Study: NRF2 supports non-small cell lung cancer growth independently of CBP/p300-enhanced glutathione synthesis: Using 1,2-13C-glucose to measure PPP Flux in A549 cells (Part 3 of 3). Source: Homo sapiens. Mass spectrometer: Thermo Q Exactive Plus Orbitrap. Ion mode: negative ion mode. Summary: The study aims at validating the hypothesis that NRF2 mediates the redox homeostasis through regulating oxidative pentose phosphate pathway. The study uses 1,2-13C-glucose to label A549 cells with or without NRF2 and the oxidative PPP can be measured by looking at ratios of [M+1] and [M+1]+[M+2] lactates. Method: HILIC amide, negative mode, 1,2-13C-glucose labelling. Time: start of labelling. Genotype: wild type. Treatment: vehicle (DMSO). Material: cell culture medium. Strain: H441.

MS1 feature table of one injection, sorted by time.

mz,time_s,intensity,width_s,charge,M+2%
147.011,9,1.5e5,3,-,-
99.044,9,1.4e5,8,-,-
116.079,9,9.1e4,6,-,-
331.032,9,8.9e4,5,-,-
128.045,9,8.3e4,4,-,-
200.999,9,7.7e4,3,-,-
234.976,9,7.4e4,1,-,-
294.982,9,7.3e4,2,-,-
69.008,10,9.5e5,1,-,-
149.993,10,2.2e5,26,-,-
85.028,10,2.0e5,14,-,-
114.018,10,1.5e5,10,-,-
370.916,10,1.5e5,3,-,-
128.034,10,1.3e5,15,-,-
199.849,10,9.7e4,4,-,-
174.954,10,9.4e4,5,-,-
139.039,10,9.2e4,2,-,-
141.055,10,8.7e4,13,-,-
247.844,10,7.9e4,5,-,-
144.922,10,7.7e4,5,-,-
95.980,10,7.4e4,4,-,-
119.016,10,1.1e6,2,-,-
248.984,10,7.3e5,41,-,-
249.099,10,5.1e5,5,-,-
272.883,10,2.6e5,43,-,-
217.011,10,1.3e5,5,-,-
111.019,10,1.2e5,4,-,-
257.239,10,1.1e5,3,-,-
230.053,10,7.2e4,17,-,-
110.035,10,1.4e5,35,-,-
197.154,10,1.3e5,4,-,-
100.003,10,1.2e5,11,-,-
293.176,10,9.6e4,2,-,-
253.217,10,8.7e4,9,-,-
398.124,10,8.7e4,14,-,-
73.028,10,1.1e6,5,1,-
101.060,10,9.6e5,4,-,-
115.075,10,6.7e5,3,-,-
86.023,10,2.9e5,14,-,-
125.899,10,1.2e5,2,-,-
